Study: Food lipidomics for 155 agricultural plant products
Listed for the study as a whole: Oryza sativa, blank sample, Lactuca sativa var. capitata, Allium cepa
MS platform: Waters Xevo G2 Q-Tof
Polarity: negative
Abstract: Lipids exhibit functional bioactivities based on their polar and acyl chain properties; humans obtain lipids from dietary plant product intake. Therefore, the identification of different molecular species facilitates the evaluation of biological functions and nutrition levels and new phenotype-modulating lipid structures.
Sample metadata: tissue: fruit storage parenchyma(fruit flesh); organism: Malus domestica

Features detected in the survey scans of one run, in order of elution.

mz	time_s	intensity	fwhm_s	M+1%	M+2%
324.717	527	2.1e2	2	-	-
158.043	527	1.6e2	1	-	-
219.846	527	2.9e2	1	-	-
157.053	528	2.0e2	2	-	-
159.980	528	3.7e2	2	-	-
255.823	528	1.2e2	2	-	-
324.958	528	9.6e1	4	-	-
299.199	528	4.0e2	3	-	-
136.050	529	2.0e2	3	-	-
182.840	529	1.7e2	1	-	-
261.888	529	1.1e2	2	-	-
324.706	529	1.7e2	3	-	-
134.898	529	1.4e2	3	-	-
142.883	529	2.8e2	3	-	-
318.721	529	1.7e2	2	-	-
160.892	529	9.7e1	2	-	-
102.934	530	1.2e2	4	-	-
148.050	530	1.2e2	3	-	-
146.970	530	1.0e2	3	-	-
485.293	531	1.6e2	3	-	-
219.849	531	3.7e2	2	-	-
200.859	531	2.6e2	2	-	-
695.475	531	3.0e2	3	-	-
432.631	531	1.3e2	2	-	-
137.037	531	1.5e2	1	-	-
121.039	532	3.4e2	2	-	-
691.428	532	1.9e2	1	-	-
243.893	532	1.8e2	1	-	-
185.912	532	1.7e2	1	-	-
127.052	532	1.3e2	2	-	-
156.896	532	1.0e2	1	-	-
101.932	532	1.8e2	1	-	-
124.052	532	1.4e2	2	-	-
142.884	533	3.8e2	2	-	-
138.019	533	2.0e2	2	-	-
134.896	533	1.5e2	3	-	-
159.974	533	3.3e2	2	-	-
322.718	533	3.2e2	3	-	-
187.941	533	2.8e2	2	-	-
123.057	533	2.7e2	2	-	-
144.883	534	3.6e2	11	-	-
754.428	534	1.1e2	2	-	-
257.820	534	3.2e2	2	-	-
320.712	534	3.0e2	2	-	-
120.058	534	9.4e1	3	-	-
691.432	534	3.1e2	1	-	-
134.037	534	3.5e2	2	-	-
146.965	535	3.4e2	3	-	-
671.480	535	3.0e2	2	-	-
106.041	535	2.0e2	2	-	-
255.822	536	2.2e2	2	-	-
101.935	536	1.9e2	1	-	-
257.818	536	1.3e2	3	-	-
300.205	536	9.6e1	4	-	-
120.056	537	1.0e2	2	-	-
691.451	537	1.7e2	2	-	-
139.006	537	1.4e2	3	-	-
181.941	537	1.4e2	2	-	-
255.828	537	1.0e2	1	-	-
109.039	538	3.7e2	2	-	-
485.282	538	1.7e2	2	-	-
115.004	538	2.2e2	4	-	-
134.895	538	1.8e2	4	-	-
121.041	538	1.3e2	3	-	-
156.897	539	2.0e2	2	-	-
136.056	539	4.0e2	1	-	-
122.035	539	9.9e1	4	-	-
669.439	539	3.3e2	2	-	-
146.967	540	4.3e2	1	-	-
180.859	540	1.4e2	2	-	-
226.895	540	1.2e2	2	-	-
754.434	541	1.5e2	3	-	-
101.934	541	1.6e2	6	-	-
174.958	541	1.2e2	2	-	-
320.718	541	4.5e2	8	-	-
669.454	541	3.1e2	2	-	-
201.961	541	9.9e1	2	-	-
695.466	541	3.5e2	2	46	-
671.458	541	2.3e2	2	-	-
692.447	541	9.2e1	2	-	-
693.443	542	2.8e2	2	-	-
324.714	542	2.4e2	3	-	-
182.841	542	1.6e2	1	-	-
115.004	542	2.7e2	2	-	-
195.810	543	4.6e2	1	-	-
137.013	543	2.4e2	2	-	-
319.227	543	1.7e2	2	-	-
144.882	543	4.0e2	3	-	-
261.891	543	9.7e1	2	-	-
110.044	543	1.2e2	1	-	-
324.710	543	1.4e2	1	-	-
322.713	544	3.4e2	2	-	-
318.725	544	9.5e1	2	-	-
197.815	545	1.9e2	2	-	-
159.978	545	1.8e2	2	-	-
142.882	545	2.9e2	3	-	-
130.039	545	1.8e2	3	-	-
144.881	546	2.8e2	3	-	-
695.471	546	1.7e2	4	-	-
101.938	546	1.6e2	1	-	-
121.039	546	9.1e1	2	-	-
299.199	547	4.3e2	3	-	-
106.041	547	1.6e2	1	-	-
182.840	547	1.4e2	3	-	-
109.039	547	4.4e2	1	-	-
115.003	547	2.0e2	3	-	-
157.932	547	9.3e1	2	-	-
134.897	548	3.1e2	3	-	-
691.422	548	2.3e2	2	-	-
197.807	548	1.8e2	7	-	-
112.986	548	1.2e2	3	-	-
144.884	548	3.3e2	2	-	-
430.621	548	2.8e2	1	-	-
691.443	548	2.1e2	2	-	-
243.902	548	1.1e2	2	-	-
221.845	549	2.6e2	1	-	-
101.933	549	2.3e2	6	-	-
128.038	549	1.0e2	2	-	-
123.057	550	1.8e2	1	-	-
159.979	550	2.2e2	1	-	-
671.466	550	2.5e2	4	-	-
695.479	550	1.8e2	2	-	-
197.811	550	1.7e2	3	-	-
670.457	551	2.6e2	2	-	-
187.943	551	1.9e2	3	-	-
136.052	551	1.4e2	1	-	-
106.044	551	1.3e2	4	-	-
121.039	551	1.2e2	3	-	-
144.923	551	3.5e2	3	-	-
195.812	552	4.0e2	2	-	-
109.039	552	3.5e2	3	-	-
326.709	552	2.8e2	2	-	-
324.711	552	2.5e2	3	-	-
146.962	552	3.2e2	2	-	-
197.806	552	2.2e2	2	-	-
146.966	553	3.5e2	3	-	-
144.886	553	2.2e2	2	-	-
115.000	553	2.1e2	3	-	-
227.939	553	1.7e2	2	-	-
430.624	553	1.1e2	2	-	-
142.881	553	3.8e2	2	-	-
146.877	553	1.2e2	2	-	-
134.893	553	1.4e2	2	-	-
204.936	553	9.3e1	2	-	-
299.201	554	3.4e2	2	-	-
200.858	554	2.0e2	2	-	-
671.478	554	1.6e2	3	-	-
696.473	554	1.1e2	3	-	-
182.837	555	3.2e2	1	-	-
112.984	555	2.1e2	1	-	-
693.446	555	1.9e2	4	-	-
148.050	555	1.6e2	2	-	-
101.934	555	1.5e2	1	-	-
106.041	555	1.2e2	2	-	-
136.053	556	1.4e2	2	-	-
319.223	556	1.5e2	4	-	-
344.191	556	1.3e2	2	-	-
142.885	556	2.4e2	3	-	-
695.486	556	1.9e2	2	-	-
299.203	557	3.4e2	2	-	-
669.457	557	3.2e2	2	-	-
134.892	557	1.8e2	1	-	-
187.940	557	2.0e2	4	-	-
299.198	557	3.1e2	2	-	-
221.839	557	1.3e2	1	-	-
146.965	558	3.5e2	3	-	-
691.432	558	4.2e2	4	-	-
177.911	558	1.0e2	2	-	-
243.953	558	1.9e2	4	-	-
197.808	558	3.0e2	2	-	-
671.476	558	2.4e2	2	-	-
127.052	558	1.7e2	1	-	-
485.281	559	1.5e2	2	-	-
123.055	559	1.1e2	2	-	-
251.930	559	9.0e1	3	-	-
669.442	560	2.4e2	2	-	-
142.886	560	1.5e2	2	-	-
255.825	560	1.3e2	2	-	-
110.041	560	1.2e2	2	-	-
197.802	560	2.4e2	1	-	-
221.844	560	1.6e2	3	-	-
101.934	560	1.3e2	1	-	-
182.837	560	1.8e2	1	-	-
322.718	561	4.5e2	8	-	-
133.010	561	3.3e2	3	-	-
159.976	561	3.0e2	2	-	-
114.999	561	1.4e2	2	-	-
324.716	561	2.4e2	3	-	-
115.004	562	1.8e2	3	-	-
124.051	562	1.2e2	2	-	-
101.929	562	1.6e2	2	-	-
199.808	562	9.8e1	2	-	-
322.714	563	4.4e2	2	-	-
171.949	563	1.0e2	1	-	-
696.468	563	1.6e2	3	-	-
219.846	563	2.6e2	2	-	-
187.945	563	9.7e1	4	-	-
123.054	563	1.8e2	4	-	-
146.877	563	1.4e2	3	-	-
692.435	563	1.1e2	2	-	-
182.841	564	3.3e2	2	-	-
159.972	564	1.3e2	2	-	-
168.987	564	1.1e2	3	-	-
156.893	564	1.4e2	2	-	-
243.954	564	1.0e2	2	-	-
160.893	564	1.2e2	2	-	-
115.005	565	1.4e2	2	-	-
257.820	565	1.4e2	4	-	-
134.895	565	1.4e2	1	-	-
134.036	565	2.8e2	3	-	-
697.482	565	2.0e2	2	-	-
162.842	566	1.6e2	4	-	-
144.882	566	4.5e2	5	-	-
318.717	566	1.9e2	2	-	-
197.808	567	2.5e2	4	-	-
195.809	567	2.4e2	3	-	-
669.447	567	3.8e2	5	-	-
691.446	567	1.1e2	2	-	-
693.469	567	1.8e2	2	-	-
137.032	567	1.2e2	3	-	-
123.057	568	4.1e2	1	-	-
136.050	568	2.2e2	2	-	-
320.714	568	3.6e2	3	-	-
159.892	568	1.7e2	2	-	-
231.931	568	1.0e2	2	-	-
107.029	568	1.5e2	2	-	-
261.894	568	1.2e2	1	-	-
159.976	569	1.9e2	2	-	-
344.184	569	1.2e2	2	-	-
169.881	569	1.1e2	2	-	-
299.203	569	4.4e2	2	-	-
151.053	569	1.2e2	2	-	-
199.806	570	1.4e2	2	-	-
671.452	570	1.3e2	4	-	-
142.881	570	3.4e2	4	-	-
691.430	570	2.7e2	1	-	-
106.042	570	2.4e2	2	-	-
138.019	570	9.8e1	1	-	-
124.051	570	1.7e2	1	-	-
243.899	570	1.6e2	5	-	-
133.037	571	1.4e2	1	-	-
695.466	571	2.6e2	2	-	-
139.005	571	1.2e2	3	-	-
144.881	572	3.3e2	4	-	-
195.810	573	2.1e2	2	-	-
324.714	573	3.0e2	3	-	-
219.845	573	3.1e2	5	-	-
146.877	573	1.5e2	3	-	-
136.049	574	1.4e2	3	-	-
319.222	574	1.4e2	3	-	-
187.939	574	2.0e2	5	-	-
159.978	574	1.8e2	3	-	-
101.933	574	1.4e2	1	-	-
227.939	574	3.3e2	1	-	-
144.884	574	2.6e2	3	-	-
197.807	575	3.3e2	2	-	-
695.469	575	3.6e2	2	-	-
133.039	575	1.8e2	1	-	-
107.025	575	3.8e2	1	-	-
221.841	575	2.2e2	2	-	-
148.052	576	2.0e2	2	-	-
182.833	576	1.1e2	3	-	-
146.880	576	9.8e1	3	-	-
697.485	576	1.4e2	2	-	-
121.041	576	1.3e2	3	-	-
144.881	576	3.4e2	4	-	-
286.757	576	1.0e2	2	-	-
255.820	577	1.2e2	3	-	-
136.053	577	1.3e2	4	-	-
693.457	577	1.2e2	2	-	-
142.883	577	3.1e2	3	-	-
691.436	577	2.7e2	2	-	-
145.935	577	1.3e2	1	-	-
101.936	578	9.5e1	3	-	-
123.055	578	1.4e2	2	-	-
492.117	578	9.9e1	2	-	-
144.926	578	1.1e2	2	-	-
670.455	579	1.2e2	2	-	-
159.974	579	2.7e2	3	-	-
148.050	579	2.0e2	3	-	-
692.429	579	1.8e2	2	-	-
187.944	579	1.3e2	2	-	-
124.048	580	1.1e2	2	-	-
134.893	580	1.7e2	3	-	-
243.959	580	1.0e2	2	-	-
221.842	580	2.2e2	2	-	-
123.053	581	3.0e2	1	-	-
139.010	581	2.7e2	2	-	-
200.859	581	1.3e2	3	-	-
146.878	582	2.8e2	2	-	-
219.850	582	2.8e2	1	-	-
691.421	582	1.3e2	2	-	-
113.000	582	1.3e2	3	-	-
671.475	582	1.6e2	2	-	-
148.054	582	1.2e2	3	-	-
121.040	582	3.0e2	3	-	-
669.454	583	2.2e2	5	-	-
144.882	583	3.4e2	5	-	-
134.034	583	2.1e2	5	-	-
485.280	583	1.5e2	3	-	-
116.926	583	1.0e2	2	-	-
123.057	584	3.4e2	3	-	-
670.455	584	1.4e2	2	-	-
158.891	584	1.2e2	2	-	-
189.858	584	1.0e2	2	-	-
322.716	585	3.2e2	2	-	-
136.049	585	4.2e2	1	-	-
318.720	585	3.2e2	2	-	-
101.931	585	1.4e2	2	-	-
669.444	585	2.4e2	2	-	-
197.811	585	2.4e2	4	-	-
146.966	585	3.9e2	1	-	-
324.713	586	2.8e2	5	-	-
691.428	586	1.8e2	4	-	-
231.934	586	1.3e2	2	-	-
320.715	587	4.7e2	3	-	-
221.842	587	2.6e2	2	-	-
219.845	587	3.0e2	4	-	-
243.950	587	2.1e2	2	-	-
695.472	587	1.8e2	1	-	-
673.468	587	1.0e2	2	-	-
142.882	588	3.6e2	1	-	-
148.050	588	1.4e2	2	-	-
219.850	588	3.8e2	3	-	-
115.001	588	2.5e2	2	-	-
144.883	588	4.0e2	2	-	-
255.820	588	1.5e2	2	-	-
121.032	588	9.5e1	2	-	-
669.447	589	2.1e2	3	-	-
162.891	589	1.6e2	3	-	-
197.809	589	2.0e2	2	-	-
134.893	589	1.5e2	2	-	-
318.721	589	1.0e2	4	-	-
137.036	589	9.0e1	2	-	-
299.197	590	4.6e2	4	-	-
142.880	590	3.1e2	2	-	-
124.050	590	1.4e2	3	-	-
204.935	590	1.2e2	2	-	-
148.050	591	1.2e2	1	-	-
324.716	591	2.8e2	1	-	-
195.808	591	1.4e2	2	-	-
127.050	591	1.2e2	2	-	-
141.937	591	1.5e2	2	-	-
197.805	591	1.8e2	2	-	-
119.946	591	9.0e1	2	-	-
146.964	592	3.4e2	2	-	-
162.889	592	1.7e2	4	-	-
138.020	592	1.7e2	1	-	-
148.056	592	1.2e2	2	-	-
121.038	592	2.6e2	2	-	-
123.059	592	2.1e2	3	-	-
101.934	592	1.9e2	3	-	-
133.017	593	4.1e2	3	-	-
142.882	593	3.0e2	5	-	-
293.183	593	1.4e2	3	-	-
150.063	594	1.2e2	2	-	-
146.967	594	3.4e2	4	-	-
115.002	594	2.0e2	3	-	-
157.932	594	9.1e1	1	-	-
125.039	594	1.1e2	1	-	-
199.808	595	1.2e2	3	-	-
121.034	595	2.0e2	1	-	-
144.884	596	3.0e2	2	-	-
115.006	596	1.8e2	3	-	-
670.452	596	9.8e1	2	-	-
106.040	596	1.8e2	2	-	-
148.059	596	1.1e2	2	-	-
322.717	596	4.0e2	4	-	-
200.860	596	1.8e2	2	-	-
255.827	597	1.5e2	1	-	-
669.448	597	2.8e2	2	-	-
231.931	597	1.4e2	2	-	-
485.288	598	1.9e2	3	-	-
123.059	598	4.2e2	2	-	-
197.810	598	3.0e2	4	-	-
221.848	598	4.0e2	2	-	-
324.720	598	2.2e2	2	-	-
197.814	598	1.7e2	2	-	-
691.439	598	1.2e2	2	-	-
109.046	599	3.0e2	1	-	-
144.879	599	2.2e2	2	-	-
299.196	599	3.6e2	2	-	-
145.052	599	1.8e2	1	-	-
144.927	599	1.2e2	3	-	-
671.465	599	2.0e2	2	-	-
134.037	600	2.5e2	2	-	-
300.206	600	1.7e2	2	-	-
133.013	600	4.5e2	5	-	-
121.043	600	2.0e2	2	-	-
691.418	600	1.2e2	2	-	-
146.970	601	3.0e2	3	-	-
134.897	601	1.7e2	3	-	-
231.936	601	2.1e2	1	-	-
110.046	601	1.1e2	2	-	-
195.816	602	2.8e2	2	-	-
693.443	602	1.4e2	3	-	-
219.849	602	2.4e2	2	-	-
160.895	602	2.0e2	1	-	-
159.979	603	2.6e2	2	-	-
144.877	603	2.2e2	2	-	-
